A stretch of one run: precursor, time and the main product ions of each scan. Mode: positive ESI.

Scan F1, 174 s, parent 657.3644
{"mzs": [657.3694, 534.5396, 512.1287, 467.1472, 397.1216, 245.0786, 387.0675, 255.0209, 183.0693, 622.0042, 280.1271, 419.1754, 452.2109, 263.0820],
 "intensities": [999, 114, 108, 102, 94, 91, 91, 88, 85, 85, 74, 71, 71, 68]}

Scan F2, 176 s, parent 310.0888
{"mzs": [310.0880, 307.0859, 109.0628, 308.1567, 146.9981, 248.0584, 166.0421, 271.0723, 261.0121, 151.1131, 305.1074, 225.9709, 183.0684, 201.0069],
 "intensities": [999, 390, 383, 321, 232, 214, 207, 207, 201, 189, 182, 176, 170, 157]}

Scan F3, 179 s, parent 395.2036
{"mzs": [395.2020, 393.1898, 255.8829, 203.0557, 309.1560, 185.1260, 143.0714, 211.1018, 335.1317, 370.1735, 361.0868, 251.0319, 110.1041, 243.1092],
 "intensities": [999, 170, 99, 86, 80, 77, 73, 66, 66, 66, 64, 62, 60, 57]}

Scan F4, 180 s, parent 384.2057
{"mzs": [384.2061, 381.6966, 324.0710, 157.0755, 365.1567, 359.1263, 283.1427, 223.0928, 365.1923, 201.1103, 295.1188, 322.1327, 225.1158, 266.0718],
 "intensities": [999, 86, 61, 51, 49, 47, 44, 42, 40, 39, 39, 39, 35, 35]}

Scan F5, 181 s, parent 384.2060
{"mzs": [384.2039, 158.9961, 278.0727, 188.1127, 100.0854, 157.0856, 362.0991, 268.0964, 370.0309, 359.1382, 365.2338, 162.0877, 238.1036, 290.1497],
 "intensities": [999, 94, 67, 61, 59, 59, 59, 57, 55, 53, 53, 51, 51, 49]}

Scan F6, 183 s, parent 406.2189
{"mzs": [406.2163, 270.0381, 89.0584, 403.7054, 404.7164, 210.1229, 193.0961, 348.1142, 179.0803, 141.0552, 315.0808, 182.0554, 295.0901, 161.0933],
 "intensities": [999, 118, 109, 106, 106, 100, 93, 87, 81, 78, 78, 75, 75, 72]}

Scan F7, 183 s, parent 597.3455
{"mzs": [597.3500, 209.0815, 230.0801, 498.0458, 142.9821, 263.0672, 470.7060, 389.1062, 191.0678, 269.0831, 330.0887, 327.2411, 481.0765, 500.2379],
 "intensities": [999, 139, 122, 112, 109, 105, 99, 92, 86, 86, 86, 82, 82, 82]}

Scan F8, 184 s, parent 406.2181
{"mzs": [406.2144, 403.7060, 404.2083, 390.1869, 257.0771, 219.0953, 269.0521, 275.0376, 232.9786, 133.0550, 391.2094, 395.7195, 207.1323, 396.2311],
 "intensities": [999, 85, 85, 79, 70, 64, 64, 60, 56, 54, 52, 52, 50, 50]}

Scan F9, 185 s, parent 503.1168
{"mzs": [503.1120, 181.0484, 500.2049, 383.0966, 365.0818, 384.0956, 433.1839, 157.0514, 144.0825, 114.0920, 223.0465, 203.1049, 352.9209, 440.1143],
 "intensities": [999, 410, 215, 193, 136, 112, 95, 91, 86, 83, 83, 76, 76, 76]}

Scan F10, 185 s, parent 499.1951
{"mzs": [499.1960, 181.0488, 497.1812, 365.0837, 389.1357, 497.3221, 496.2456, 254.0357, 297.1072, 417.2026, 358.1093, 133.0839, 308.9796, 497.2240],
 "intensities": [999, 292, 193, 146, 134, 118, 103, 96, 87, 84, 81, 78, 78, 78]}

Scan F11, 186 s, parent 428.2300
{"mzs": [428.2327, 254.1453, 409.1235, 232.0641, 166.0869, 133.0985, 153.0995, 312.2119, 317.1768, 413.4622, 383.1739, 391.2027, 89.0582, 123.0835],
 "intensities": [999, 111, 96, 89, 84, 81, 72, 69, 69, 69, 64, 64, 59, 59]}

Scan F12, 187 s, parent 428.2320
{"mzs": [428.2311, 176.0389, 144.0648, 258.0887, 133.0873, 383.1387, 210.1194, 222.9866, 210.0735, 327.1224, 139.0381, 254.1455, 391.2027, 376.1681],
 "intensities": [999, 83, 81, 81, 70, 64, 62, 62, 60, 60, 56, 56, 56, 54]}

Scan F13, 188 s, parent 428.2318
{"mzs": [428.2321, 188.1000, 418.7560, 263.0822, 325.1134, 191.1273, 207.0655, 285.0977, 219.1042, 255.1014, 426.2907, 236.0869, 323.1507, 265.0032],
 "intensities": [999, 83, 74, 63, 63, 61, 61, 61, 59, 59, 55, 52, 52, 48]}

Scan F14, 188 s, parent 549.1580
{"mzs": [549.1577, 547.1624, 347.1267, 504.1997, 547.2102, 86.0957, 239.1713, 267.1634, 336.9698, 503.9197, 215.0201, 291.0467, 533.2996, 189.1273],
 "intensities": [999, 198, 156, 133, 114, 107, 97, 97, 88, 88, 81, 81, 81, 78]}

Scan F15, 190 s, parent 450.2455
{"mzs": [450.2426, 447.7414, 447.2442, 293.1509, 448.2493, 162.9840, 110.0698, 244.9316, 421.2136, 121.0219, 133.0877, 308.0789, 425.0252, 253.1415],
 "intensities": [999, 159, 122, 100, 100, 82, 77, 77, 74, 71, 71, 71, 71, 69]}

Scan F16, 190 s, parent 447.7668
{"mzs": [89.0617, 189.1045, 224.0348, 373.0760, 292.1417, 177.1123, 202.0595, 227.1389, 336.0910, 426.9780, 279.1005, 445.0903, 79.0561, 439.2647],
 "intensities": [999, 864, 864, 864, 756, 729, 729, 729, 729, 729, 675, 675, 648, 648]}

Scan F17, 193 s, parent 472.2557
{"mzs": [472.2572, 469.2521, 469.7536, 89.0613, 166.0860, 462.2566, 461.2591, 470.2735, 470.2032, 147.0410, 210.1154, 382.0277, 192.0937, 188.1057],
 "intensities": [999, 227, 134, 98, 87, 76, 74, 64, 56, 54, 54, 51, 47, 46]}

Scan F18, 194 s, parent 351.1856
{"mzs": [235.0968, 349.2027, 293.1693, 247.9334, 266.0358, 169.0066, 234.9896, 333.2021, 328.0937, 315.1502, 265.9601, 255.2217, 305.1340, 175.0677],
 "intensities": [999, 626, 604, 593, 417, 384, 384, 384, 329, 318, 308, 296, 296, 285]}

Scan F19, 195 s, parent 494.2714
{"mzs": [494.2672, 491.2655, 491.8030, 355.1823, 175.0936, 279.1295, 221.1104, 404.1324, 315.1154, 417.2047, 191.1543, 304.1345, 393.4728, 415.2045],
 "intensities": [999, 215, 205, 143, 119, 116, 112, 112, 106, 106, 99, 99, 92, 85]}

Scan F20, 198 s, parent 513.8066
{"mzs": [232.1291, 277.0996, 483.5399, 223.1281, 463.3326, 221.0993, 511.3037, 243.0719, 299.0527, 418.9994, 505.8063, 191.8994, 220.9642, 285.0586],
 "intensities": [999, 603, 603, 568, 534, 482, 482, 465, 448, 448, 448, 431, 431, 431]}

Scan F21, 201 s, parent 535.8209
{"mzs": [527.8070, 527.3047, 314.0287, 406.1562, 181.0648, 535.8199, 307.0533, 341.2162, 102.0670, 188.0957, 279.0956, 223.0443, 245.0677, 254.1460],
 "intensities": [999, 856, 775, 775, 734, 714, 693, 693, 673, 652, 632, 612, 612, 612]}

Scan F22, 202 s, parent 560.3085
{"mzs": [560.3141, 89.0598, 327.0187, 388.1426, 399.1311, 235.1400, 109.0635, 149.0959, 391.0243, 181.0884, 221.1393, 389.0568, 497.1116, 227.1428],
 "intensities": [999, 123, 100, 100, 95, 92, 82, 82, 82, 79, 77, 74, 74, 72]}

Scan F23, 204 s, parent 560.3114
{"mzs": [560.3057, 133.0834, 227.9881, 89.0592, 549.8165, 323.0467, 217.0181, 343.0092, 212.0806, 221.1380, 155.0886, 316.0614, 455.3689, 476.1030],
 "intensities": [999, 131, 117, 114, 105, 90, 85, 83, 80, 80, 78, 78, 78, 78]}

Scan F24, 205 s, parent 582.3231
{"mzs": [582.3270, 580.3409, 579.3159, 579.8431, 210.1144, 560.1309, 239.0035, 166.1034, 231.0210, 153.0519, 425.1340, 184.0745, 510.6012, 135.0024],
 "intensities": [999, 204, 199, 183, 140, 99, 97, 89, 89, 86, 86, 83, 83, 81]}

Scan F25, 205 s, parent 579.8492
{"mzs": [253.1395, 333.0248, 166.0921, 263.1450, 370.1582, 198.0945, 316.8991, 342.6976, 89.0586, 365.0723, 367.1791, 504.1736, 293.1691, 571.3280],
 "intensities": [999, 765, 744, 701, 680, 659, 659, 595, 574, 574, 574, 574, 553, 553]}

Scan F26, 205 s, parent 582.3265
{"mzs": [582.3301, 579.3445, 184.0703, 349.2043, 579.1849, 463.4929, 580.3375, 133.0888, 270.1226, 209.0906, 221.1362, 393.9608, 272.1223, 255.0870],
 "intensities": [999, 245, 206, 137, 131, 127, 124, 121, 108, 98, 98, 95, 91, 88]}

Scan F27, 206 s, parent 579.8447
{"mzs": [232.1334, 102.0688, 389.2643, 449.1396, 494.1089, 562.3502, 133.0906, 193.0897, 243.1517, 263.1199, 509.1397, 489.2213, 221.1102, 320.2327],
 "intensities": [999, 467, 456, 423, 402, 402, 391, 380, 369, 369, 369, 358, 348, 348]}

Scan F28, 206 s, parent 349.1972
{"mzs": [349.1954, 171.0036, 321.1228, 336.0370, 161.0080, 151.0742, 216.0933, 262.2500, 139.0033, 145.0030, 154.0594, 149.0113, 195.1054, 202.0994],
 "intensities": [999, 122, 119, 119, 113, 100, 97, 97, 94, 94, 91, 88, 85, 85]}

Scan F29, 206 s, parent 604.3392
{"mzs": [604.3348, 601.3333, 601.8652, 602.3656, 189.0522, 249.1425, 593.8491, 147.1006, 376.0023, 508.2294, 549.9569, 484.4117, 552.1750, 450.1102],
 "intensities": [999, 211, 187, 182, 116, 97, 85, 83, 81, 79, 73, 70, 70, 66]}

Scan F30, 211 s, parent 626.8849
{"mzs": [624.0312, 623.0366, 247.9364, 541.0117, 246.9206, 622.0265, 625.0341, 625.2946, 89.0547, 200.1344, 370.9749, 297.1078, 267.9442, 290.1234],
 "intensities": [999, 382, 104, 94, 78, 75, 64, 63, 61, 61, 61, 55, 53, 52]}

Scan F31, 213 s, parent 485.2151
{"mzs": [485.2167, 483.2534, 483.2108, 177.0469, 133.0939, 128.1157, 295.1898, 225.1154, 263.0656, 247.0589, 482.2959, 178.1187, 182.0324, 419.2708],
 "intensities": [999, 115, 79, 63, 56, 54, 54, 53, 53, 51, 51, 48, 48, 48]}

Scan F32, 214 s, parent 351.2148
{"mzs": [351.2188, 349.1940, 349.1621, 348.7592, 209.0645, 193.0961, 225.0563, 333.2201, 236.0208, 203.0004, 151.0968, 167.0466, 129.0692, 162.1243],
 "intensities": [999, 147, 63, 61, 57, 56, 54, 54, 51, 49, 47, 47, 44, 42]}

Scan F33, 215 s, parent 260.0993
{"mzs": [170.0801, 252.0936, 140.0360, 232.1426, 245.1496, 149.0112, 200.9968, 168.9655, 187.1140, 237.0276, 237.0903, 200.0181, 201.1618],
 "intensities": [999, 864, 675, 675, 621, 594, 594, 567, 567, 540, 513, 486, 459]}

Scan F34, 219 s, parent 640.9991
{"mzs": [640.9950, 602.0132, 639.3738, 451.2283, 443.1619, 590.0342, 227.0857, 259.0780, 313.9224, 424.9277, 638.7090, 182.0502, 508.9782, 518.0012],
 "intensities": [999, 979, 879, 679, 659, 659, 639, 639, 639, 619, 599, 579, 579, 559]}

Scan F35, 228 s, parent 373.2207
{"mzs": [373.2186, 349.0043, 348.0168, 337.9969, 358.0222, 349.2294, 352.1833, 172.0649, 371.2577, 319.0042, 339.0040, 131.0837, 328.7276, 281.9435],
 "intensities": [999, 666, 500, 425, 341, 333, 308, 300, 291, 283, 275, 266, 266, 258]}

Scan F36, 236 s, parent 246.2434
{"mzs": [246.2405, 229.2387, 163.0690, 222.0199, 184.1862, 161.0157, 230.1321, 117.9939, 227.1768, 127.1131, 135.0962, 141.0157, 158.9928, 165.0302],
 "intensities": [999, 101, 87, 82, 80, 72, 56, 54, 54, 51, 51, 51, 49, 49]}

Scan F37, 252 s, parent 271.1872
{"mzs": [271.1888, 261.0355, 229.1564, 222.0379, 122.1055, 245.0668, 219.0092, 148.0717, 216.9980],
 "intensities": [999, 94, 83, 76, 66, 66, 62, 59, 55]}

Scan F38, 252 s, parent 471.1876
{"mzs": [471.1877, 245.0695, 263.0821, 173.0584, 306.2821, 460.7123, 301.0204, 458.9106, 428.4939, 391.2455, 383.1701, 150.8932, 133.0848, 149.1079],
 "intensities": [999, 300, 108, 104, 91, 76, 74, 70, 68, 66, 63, 61, 59, 59]}

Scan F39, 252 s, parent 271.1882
{"mzs": [271.1866, 237.1090, 144.9991, 189.0060, 263.1171, 227.1263, 182.9935, 211.0453, 115.0023, 234.9832, 229.0742, 233.1164, 245.0559, 126.0963],
 "intensities": [999, 112, 73, 57, 57, 53, 50, 50, 48, 48, 46, 46, 46, 43]}

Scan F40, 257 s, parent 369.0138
{"mzs": [277.1491, 254.9317, 348.0016, 299.1277, 329.2111, 321.0591, 333.6504, 252.0253, 203.0055, 207.1416, 354.2560, 319.1978, 360.0089, 289.1180],
 "intensities": [999, 876, 719, 596, 596, 578, 578, 561, 543, 543, 526, 508, 491, 473]}

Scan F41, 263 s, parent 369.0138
{"mzs": [339.0004, 349.0071, 255.0123, 111.0467, 334.0734, 318.9973, 339.4038, 259.0396, 287.0550, 348.0054, 358.0136, 98.9859, 99.9884, 367.2840],
 "intensities": [999, 905, 609, 578, 578, 562, 546, 515, 515, 515, 500, 468, 468, 468]}

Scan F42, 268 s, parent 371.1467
{"mzs": [371.1497, 190.0562, 349.0064, 191.0650, 339.0013, 341.0450, 229.9283, 312.0259, 192.9037, 349.0452, 355.1497, 328.7032, 147.0934, 278.0398],
 "intensities": [999, 151, 147, 129, 124, 84, 77, 77, 75, 75, 72, 70, 68, 68]}

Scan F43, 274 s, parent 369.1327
{"mzs": [345.3958, 267.1684, 327.9918, 348.9971, 196.9186, 297.9897, 245.0250, 358.0096, 296.1243, 296.9192, 307.9922, 208.0796, 345.1284, 291.9261],
 "intensities": [999, 859, 813, 767, 743, 720, 651, 627, 604, 604, 604, 581, 581, 558]}

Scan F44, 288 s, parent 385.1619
{"mzs": [385.1639, 309.2278, 383.3296, 206.0871, 347.1613, 231.1733, 222.0806, 383.0483, 81.0670, 183.1064, 306.2061, 132.9760, 243.0474, 289.1559],
 "intensities": [999, 148, 119, 105, 99, 96, 92, 89, 86, 86, 86, 79, 79, 79]}

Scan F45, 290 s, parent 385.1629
{"mzs": [385.1640, 204.0732, 301.1824, 246.1836, 182.0725, 383.2744, 355.2340, 199.0630, 232.9919, 280.9022, 85.0630, 123.0392, 179.0209, 205.0862],
 "intensities": [999, 110, 73, 56, 54, 54, 52, 51, 51, 51, 49, 49, 49, 49]}

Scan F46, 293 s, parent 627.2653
{"mzs": [624.0338, 625.0356, 627.2687, 227.1252, 625.3388, 560.0301, 529.2871, 622.0197, 171.1384, 623.0381, 250.1675, 542.0198, 333.9360, 363.1219],
 "intensities": [999, 407, 310, 129, 95, 91, 81, 77, 75, 72, 70, 70, 67, 66]}

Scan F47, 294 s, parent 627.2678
{"mzs": [624.0326, 627.2700, 245.0733, 625.0369, 478.0002, 476.9894, 394.9746, 624.1096, 290.9240, 624.6078, 171.1336, 180.1497, 250.9183, 349.9596],
 "intensities": [999, 180, 138, 105, 80, 74, 72, 67, 62, 57, 54, 54, 54, 54]}

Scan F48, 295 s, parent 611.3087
{"mzs": [611.2998, 423.2005, 165.0680, 437.2199, 609.3724, 526.0416, 125.0987, 435.2041, 529.6414, 557.1719, 572.1927, 599.3395, 407.1382, 584.0837],
 "intensities": [999, 198, 114, 109, 109, 98, 90, 90, 90, 90, 90, 90, 87, 87]}

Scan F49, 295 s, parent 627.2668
{"mzs": [624.0328, 625.0427, 624.2855, 159.0259, 213.1126, 471.1931, 245.0732, 623.0195, 268.9279, 441.2564, 333.9616, 351.9593, 478.0167, 405.1239],
 "intensities": [999, 137, 122, 98, 98, 85, 83, 83, 77, 75, 73, 73, 73, 70]}

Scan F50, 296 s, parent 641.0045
{"mzs": [641.0014, 602.0097, 245.0711, 422.2072, 637.9926, 213.1069, 168.1017, 369.2366, 326.9039, 263.0848, 206.0126, 315.6894, 323.0026, 454.0414],
 "intensities": [999, 455, 230, 215, 180, 170, 160, 150, 145, 140, 135, 135, 135, 135]}

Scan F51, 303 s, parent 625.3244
{"mzs": [622.0284, 623.0309, 540.0049, 393.9686, 477.9896, 558.0183, 413.9770, 475.9951, 331.9534, 245.9370, 246.9221, 455.9875, 287.9467, 247.9325],
 "intensities": [999, 256, 104, 41, 40, 37, 36, 35, 34, 32, 31, 27, 25, 22]}

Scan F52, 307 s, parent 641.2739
{"mzs": [602.0272, 331.7108, 397.1476, 471.1869, 641.2808, 313.2754, 143.0128, 245.0699, 352.1390, 542.0025, 619.0366, 189.0926, 262.0948, 331.2080],
 "intensities": [999, 554, 481, 445, 421, 397, 361, 361, 349, 349, 349, 337, 337, 337]}

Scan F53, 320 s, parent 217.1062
{"mzs": [217.1070, 160.0351, 195.0306, 203.0593, 200.2042, 189.1333, 182.1090],
 "intensities": [999, 142, 119, 88, 75, 58, 54]}

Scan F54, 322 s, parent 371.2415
{"mzs": [348.0043, 338.6951, 340.0079, 369.2682, 227.1251, 349.0019, 369.2402, 345.1367, 203.1027, 369.2988, 153.0958, 265.9471, 338.7505, 342.8179],
 "intensities": [999, 937, 876, 769, 753, 661, 615, 584, 492, 492, 476, 476, 476, 476]}

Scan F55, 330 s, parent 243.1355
{"mzs": [243.1351, 216.1129, 147.0420, 195.0159, 212.0903, 209.0319, 168.0357],
 "intensities": [999, 114, 83, 74, 71, 59, 49]}

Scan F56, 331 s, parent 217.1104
{"mzs": [140.9869, 169.9990, 134.9630, 201.0753, 90.9813, 212.9138, 215.0939, 171.9819, 187.1151, 197.0993],
 "intensities": [999, 999, 928, 892, 856, 785, 749, 714, 607, 571]}

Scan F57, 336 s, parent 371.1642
{"mzs": [371.1660, 338.9950, 349.0102, 191.0285, 246.9255, 252.9401, 359.0105, 331.9529, 211.0606, 247.9937, 271.1268, 314.9549, 339.7346, 335.7126],
 "intensities": [999, 256, 251, 195, 186, 186, 186, 167, 163, 163, 163, 153, 153, 149]}

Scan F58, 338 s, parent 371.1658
{"mzs": [371.1654, 338.9996, 349.0038, 339.9986, 350.0045, 311.9596, 309.9506, 349.2735, 348.0028, 247.9337, 342.1005, 328.2011, 165.1093, 369.2683],
 "intensities": [999, 401, 325, 314, 228, 193, 188, 177, 167, 162, 162, 157, 152, 152]}

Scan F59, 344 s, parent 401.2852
{"mzs": [401.2875, 282.2858, 291.1062, 147.9609, 353.9508, 359.1621, 283.2918, 257.0757, 164.9562, 243.9462, 288.9467, 397.9611, 169.0047, 185.0621],
 "intensities": [999, 160, 137, 121, 118, 118, 115, 99, 93, 86, 80, 80, 77, 77]}

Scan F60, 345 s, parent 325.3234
{"mzs": [325.3213, 281.2967, 323.3074, 279.2840, 277.1007, 91.0492, 133.9719, 209.1990, 276.0858, 312.0710, 266.0943, 281.3275, 211.1895, 169.1314],
 "intensities": [999, 103, 73, 53, 50, 30, 26, 24, 24, 23, 22, 21, 20, 19]}

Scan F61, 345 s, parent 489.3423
{"mzs": [419.1806, 489.3410, 439.1866, 442.2001, 420.1743, 437.1969, 401.1605, 438.1836, 460.1959, 277.0011, 385.2428, 413.2048, 383.1650, 402.1642],
 "intensities": [999, 356, 341, 290, 270, 268, 265, 137, 122, 117, 114, 108, 102, 102]}

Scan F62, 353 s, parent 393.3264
{"mzs": [393.3253, 367.4241, 74.9261, 233.1095, 281.3040, 209.1049, 350.3107, 214.9803, 343.6926, 221.1516, 277.0779, 152.0726, 263.1899, 313.9447],
 "intensities": [999, 115, 88, 88, 77, 74, 74, 69, 63, 60, 60, 55, 55, 55]}

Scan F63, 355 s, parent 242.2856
{"mzs": [242.2841, 199.9764, 172.9432, 127.0672, 167.0254, 146.0917, 148.8917, 157.0263, 201.0123, 219.0160, 225.1171, 228.9526, 229.0631, 217.9961],
 "intensities": [999, 107, 104, 78, 67, 62, 59, 48, 48, 48, 48, 48, 48, 43]}

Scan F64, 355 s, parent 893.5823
{"mzs": [893.5786, 691.1779, 622.0496, 516.1591, 326.8182, 157.0903, 134.0872, 333.2167, 511.3392, 240.0262, 582.1096, 740.1148, 890.6154, 109.0258],
 "intensities": [999, 69, 59, 55, 53, 51, 50, 50, 50, 46, 46, 46, 46, 42]}

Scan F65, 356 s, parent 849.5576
{"mzs": [849.5580, 261.1464, 185.0788, 127.0706, 847.4427, 659.1255, 766.2042, 221.1171, 511.5426, 705.0424, 455.1814, 734.3037, 476.1427, 590.2067],
 "intensities": [999, 103, 82, 80, 80, 71, 69, 66, 66, 64, 62, 62, 60, 60]}

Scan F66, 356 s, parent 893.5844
{"mzs": [893.5789, 541.3010, 805.5248, 365.2042, 459.2425, 853.9933, 587.2527, 717.1401, 818.4563, 121.1022, 126.0862, 308.0882, 451.2096, 743.3094],
 "intensities": [999, 71, 55, 52, 48, 48, 46, 46, 46, 45, 45, 45, 45, 45]}

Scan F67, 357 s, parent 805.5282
{"mzs": [805.5272, 666.3680, 175.1324, 479.1301, 732.2893, 285.0478, 319.2423, 301.1931, 386.1717, 452.2130, 310.1248, 802.5847, 465.0190, 333.9482],
 "intensities": [999, 87, 76, 70, 68, 66, 66, 63, 61, 61, 57, 57, 55, 53]}

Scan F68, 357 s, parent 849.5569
{"mzs": [849.5574, 735.4898, 790.0764, 359.0197, 158.0449, 426.1409, 516.5253, 847.5490, 618.0947, 294.2116, 537.1387, 552.3031, 457.1136, 710.1213],
 "intensities": [999, 89, 79, 67, 65, 65, 65, 59, 57, 55, 55, 53, 51, 51]}

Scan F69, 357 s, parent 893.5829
{"mzs": [893.5877, 123.1167, 574.3865, 490.0342, 566.5859, 846.0599, 559.0586, 448.4758, 573.1390, 385.1622, 832.3777, 227.1234, 347.1708, 351.1452],
 "intensities": [999, 101, 91, 85, 80, 80, 77, 75, 75, 69, 69, 67, 61, 61]}

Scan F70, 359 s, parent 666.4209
{"mzs": [666.4214, 663.4012, 664.4235, 663.9324, 199.1281, 210.1186, 294.2182, 490.8224, 415.1901, 451.1741, 281.0992, 134.0777, 179.0498, 512.1494],
 "intensities": [999, 199, 160, 133, 90, 72, 68, 68, 66, 65, 63, 61, 61, 61]}

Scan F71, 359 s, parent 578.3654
{"mzs": [578.3638, 177.1097, 575.3394, 133.0903, 237.1298, 439.2740, 535.1263, 262.1253, 576.1470, 276.6921, 289.2212, 535.2872, 575.4555, 347.0366],
 "intensities": [999, 154, 128, 110, 92, 90, 79, 74, 74, 72, 72, 69, 69, 67]}

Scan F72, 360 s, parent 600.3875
{"mzs": [133.0871, 567.6406, 597.8739, 516.3081, 240.9879, 546.1634, 141.0860, 589.3581, 597.3849, 587.5908, 381.2406, 564.1854, 565.3804, 475.0166],
 "intensities": [999, 776, 776, 612, 582, 537, 522, 492, 477, 462, 447, 447, 433, 403]}

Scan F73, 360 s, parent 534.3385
{"mzs": [534.3332, 102.0662, 80.0546, 398.1073, 442.2632, 491.9430, 146.0939, 263.0335, 354.8634, 118.9870, 331.8913, 357.9320, 476.9424, 243.1545],
 "intensities": [999, 230, 196, 175, 117, 110, 106, 106, 106, 103, 103, 103, 103, 100]}

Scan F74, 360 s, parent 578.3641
{"mzs": [578.3633, 575.8911, 89.0595, 451.2066, 177.1130, 221.1362, 575.3535, 412.4634, 576.3860, 318.1776, 388.2142, 155.0979, 377.1401, 133.0886],
 "intensities": [999, 85, 78, 71, 58, 54, 52, 46, 46, 45, 42, 41, 40, 37]}

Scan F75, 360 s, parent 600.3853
{"mzs": [600.3777, 133.0832, 157.1043, 466.9214, 177.1155, 222.1398, 597.8690, 571.1140, 446.0388, 598.3609, 161.0984, 142.0888, 91.0478, 379.1722],
 "intensities": [999, 170, 114, 108, 101, 99, 99, 91, 74, 74, 72, 68, 64, 64]}

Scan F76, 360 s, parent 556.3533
{"mzs": [556.3528, 155.0984, 553.3429, 375.2213, 554.6716, 178.8786, 133.0776, 221.1392, 227.1990, 511.6067, 553.8682, 116.0051, 199.1305, 97.1135],
 "intensities": [999, 135, 104, 87, 87, 82, 78, 78, 72, 66, 65, 63, 63, 61]}

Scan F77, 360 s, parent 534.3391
{"mzs": [534.3342, 177.1131, 413.2397, 133.0881, 487.0415, 361.0378, 478.0498, 124.0786, 196.8852, 398.1711, 430.2805, 168.1113, 500.5486, 413.2988],
 "intensities": [999, 161, 103, 101, 86, 83, 78, 76, 76, 76, 76, 73, 73, 71]}

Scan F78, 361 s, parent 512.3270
{"mzs": [512.3251, 509.3057, 133.0851, 435.1939, 271.1802, 429.1509, 484.1900, 89.0615, 245.1134, 107.0735, 391.8912, 510.3900, 298.1799, 349.2183],
 "intensities": [999, 202, 186, 150, 137, 114, 108, 101, 101, 98, 95, 95, 88, 88]}

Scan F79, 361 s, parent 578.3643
{"mzs": [578.3622, 89.0585, 567.8678, 575.3506, 573.3809, 85.0987, 557.7496, 575.9050, 113.1340, 535.0170, 227.1267, 84.0922, 177.1101, 370.1964],
 "intensities": [999, 150, 88, 77, 67, 64, 61, 61, 57, 57, 54, 53, 51, 49]}

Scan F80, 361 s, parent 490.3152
{"mzs": [490.3124, 133.0866, 487.8163, 479.3188, 487.2871, 221.1378, 419.1897, 433.2403, 254.1368, 127.1491, 167.0381, 406.2474, 487.3235, 325.9648],
 "intensities": [999, 284, 275, 173, 152, 140, 136, 136, 119, 111, 111, 107, 107, 103]}

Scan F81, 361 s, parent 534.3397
{"mzs": [534.3403, 450.2793, 532.1532, 433.1921, 532.3569, 177.1056, 531.8367, 119.0847, 123.0446, 372.2729, 443.4280, 453.6894, 349.1917, 249.1736],
 "intensities": [999, 147, 120, 118, 114, 105, 98, 78, 74, 74, 71, 69, 67, 65]}

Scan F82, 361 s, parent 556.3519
{"mzs": [556.3513, 553.8456, 133.0815, 177.1142, 227.2046, 554.6683, 338.7405, 167.1196, 433.1935, 384.1257, 410.1292, 193.1249, 439.2449, 155.0992],
 "intensities": [999, 130, 104, 99, 96, 81, 66, 61, 59, 58, 56, 53, 53, 52]}

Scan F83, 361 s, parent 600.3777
{"mzs": [600.3810, 89.0588, 177.1129, 568.9750, 597.3588, 546.5968, 85.0963, 133.1040, 263.1200, 532.5968, 598.4014, 127.0510, 293.0612, 404.2697],
 "intensities": [999, 136, 136, 110, 92, 86, 78, 78, 76, 76, 73, 71, 71, 71]}

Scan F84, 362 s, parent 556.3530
{"mzs": [556.3528, 89.0615, 553.8472, 221.1391, 124.0818, 177.1163, 74.9705, 554.3763, 117.0926, 554.3284, 263.0916, 377.0992, 519.3513, 554.6616],
 "intensities": [999, 116, 99, 78, 76, 68, 66, 66, 61, 58, 56, 51, 51, 51]}

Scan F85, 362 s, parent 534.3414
{"mzs": [534.3379, 531.3235, 177.1110, 221.1361, 488.0589, 532.3333, 531.8303, 191.0287, 424.7339, 479.1992, 164.1044, 373.2377, 509.1714, 102.0676],
 "intensities": [999, 138, 130, 103, 101, 101, 82, 72, 70, 66, 64, 64, 64, 55]}

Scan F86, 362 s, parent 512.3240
{"mzs": [512.3245, 415.1892, 510.6530, 509.3281, 254.9272, 363.0575, 292.2275, 509.2464, 509.8449, 105.0737, 331.2147, 386.1753, 115.0750, 445.1859],
 "intensities": [999, 138, 135, 120, 110, 110, 104, 101, 98, 83, 80, 80, 77, 70]}

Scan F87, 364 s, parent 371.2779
{"mzs": [371.2788, 213.0821, 120.9754, 239.1255, 285.1849, 348.0289, 317.9898, 340.7361, 133.0983, 157.0217, 247.9264, 362.1923, 243.0301, 108.0438],
 "intensities": [999, 65, 62, 61, 59, 56, 53, 48, 45, 45, 45, 44, 42, 40]}

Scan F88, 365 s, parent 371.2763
{"mzs": [371.2791, 127.1150, 349.0241, 208.9545, 363.9984, 207.9222, 277.9971, 348.7090, 123.1110, 212.9811, 288.9850, 337.6922, 133.0966, 237.0250],
 "intensities": [999, 97, 97, 90, 87, 85, 85, 85, 79, 74, 74, 72, 69, 69]}

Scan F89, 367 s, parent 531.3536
{"mzs": [531.3492, 343.2532, 369.2215, 529.3745, 387.2333, 529.2478, 166.0952, 193.1030, 124.0796, 486.0072, 513.3463, 89.0594, 201.0355, 514.3442],
 "intensities": [999, 94, 75, 73, 66, 58, 55, 55, 54, 48, 48, 45, 45, 45]}

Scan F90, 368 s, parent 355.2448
{"mzs": [355.2438, 128.0771, 333.2020, 113.0750, 209.1946, 128.0583, 163.0192, 265.0942, 114.0251, 219.0914, 246.2257, 307.1767, 257.2277, 221.1037],
 "intensities": [999, 114, 99, 83, 66, 54, 54, 52, 47, 47, 45, 45, 43, 40]}

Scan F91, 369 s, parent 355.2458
{"mzs": [355.2469, 147.1215, 222.9579, 234.0212, 326.2384, 205.9591, 353.2620, 86.1015, 175.9711, 299.1676, 331.2161],
 "intensities": [999, 119, 112, 95, 91, 88, 78, 75, 64, 61, 61]}
